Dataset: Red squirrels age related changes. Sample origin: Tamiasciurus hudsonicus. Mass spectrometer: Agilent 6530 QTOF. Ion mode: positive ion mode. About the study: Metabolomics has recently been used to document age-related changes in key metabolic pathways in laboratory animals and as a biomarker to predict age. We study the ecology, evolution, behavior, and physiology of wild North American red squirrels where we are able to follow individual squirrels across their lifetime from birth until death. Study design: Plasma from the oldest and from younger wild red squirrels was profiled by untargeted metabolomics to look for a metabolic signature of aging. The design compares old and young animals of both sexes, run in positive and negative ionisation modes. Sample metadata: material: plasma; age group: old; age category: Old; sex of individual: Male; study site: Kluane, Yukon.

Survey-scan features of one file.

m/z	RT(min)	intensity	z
774.546	25.52	2.2e4	1
824.616	25.53	4.7e4	1
762.602	25.54	1.4e5	1
785.602	25.54	2.4e4	-
784.585	25.55	4.9e4	-
770.603	25.55	2.5e4	1
778.575	25.57	2.5e4	1
800.617	25.59	1.7e5	1
728.560	25.59	7.1e4	1
750.542	25.59	2.6e4	1
822.605	25.60	7.1e4	1
143.959	25.62	3.6e4	-
184.985	25.62	3.1e4	-
168.983	25.63	2.7e4	1
818.604	25.65	9.7e4	1
796.623	25.66	2.5e5	1
754.576	25.69	6.0e4	1
413.786	25.70	3.3e4	2
810.601	25.71	2.1e5	1
788.619	25.73	1.1e6	1
772.624	25.74	1.5e5	1
839.636	25.76	2.0e4	1
730.576	25.78	1.0e5	1
752.557	25.79	2.9e4	1
811.657	25.82	1.6e5	1
833.650	25.83	4.5e4	1
773.647	25.92	2.4e4	1
615.496	25.95	5.1e4	1
836.615	25.98	1.4e5	1
814.633	25.99	2.3e5	1
838.629	26.02	5.2e4	1
860.614	26.02	2.2e4	1
799.659	26.07	2.2e4	1
798.637	26.18	2.4e4	-
641.514	26.21	3.5e5	1
636.557	26.21	2.3e4	1
601.520	26.22	2.7e4	1
748.623	26.23	3.4e4	1
802.633	26.28	3.0e4	1
184.986	26.29	3.5e4	-
143.959	26.33	4.0e4	-
168.982	26.36	3.4e4	-
896.771	26.40	4.6e4	1
901.729	26.41	3.6e5	1
774.638	26.47	5.3e4	1
809.650	26.48	4.3e4	1
796.620	26.48	2.1e4	1
787.670	26.49	1.3e5	1
732.591	26.50	2.7e4	1
790.634	26.59	2.6e4	1
813.687	26.63	2.6e5	1
835.669	26.63	1.4e5	1
617.514	26.78	9.0e4	1
816.650	26.82	3.7e4	1
703.566	27.00	4.8e4	1
643.530	27.09	2.7e5	1
603.536	27.10	2.6e4	1
801.686	27.16	7.5e4	1
763.623	27.28	3.9e4	1
842.665	27.46	3.4e4	1
644.597	27.59	3.4e4	1
875.713	27.65	2.2e4	-
881.759	27.68	4.6e4	-
882.762	27.72	2.7e4	1
670.610	27.79	3.7e4	-
671.600	27.79	2.3e4	-
815.703	27.98	6.4e4	1
701.550	28.25	2.2e4	-
903.745	28.38	1.2e5	1
645.545	28.44	3.0e4	1
658.612	28.49	2.3e4	1
937.749	28.66	2.2e4	-
84.960	28.69	3.8e4	-
185.001	28.71	2.8e4	1
907.771	28.72	2.1e4	-
84.953	28.76	3.8e4	-
168.983	28.86	2.8e4	1
184.986	28.91	2.7e4	-
84.960	28.92	3.9e4	1
901.741	28.93	3.0e4	1
185.001	29.00	2.9e4	-
143.965	29.10	3.3e4	-
168.994	29.19	2.8e4	-
906.012	29.20	1.2e5	-
908.020	29.20	2.7e4	-
902.989	29.23	2.2e4	-
84.953	29.24	4.0e4	-
907.016	29.29	7.3e4	-
672.750	29.33	5.0e4	1
928.006	29.33	4.6e4	-
906.764	29.36	7.2e4	1
184.986	29.39	2.7e4	-
905.761	29.40	1.2e5	-
902.739	29.40	2.2e4	-
143.959	29.48	3.1e4	-
672.601	29.59	8.1e4	1
650.647	29.59	2.8e4	1
84.960	29.69	3.9e4	-
672.583	29.71	7.0e4	-
927.745	29.72	6.2e4	1
817.614	29.79	3.9e4	1
369.353	29.81	3.3e4	-
671.577	29.82	1.4e5	-
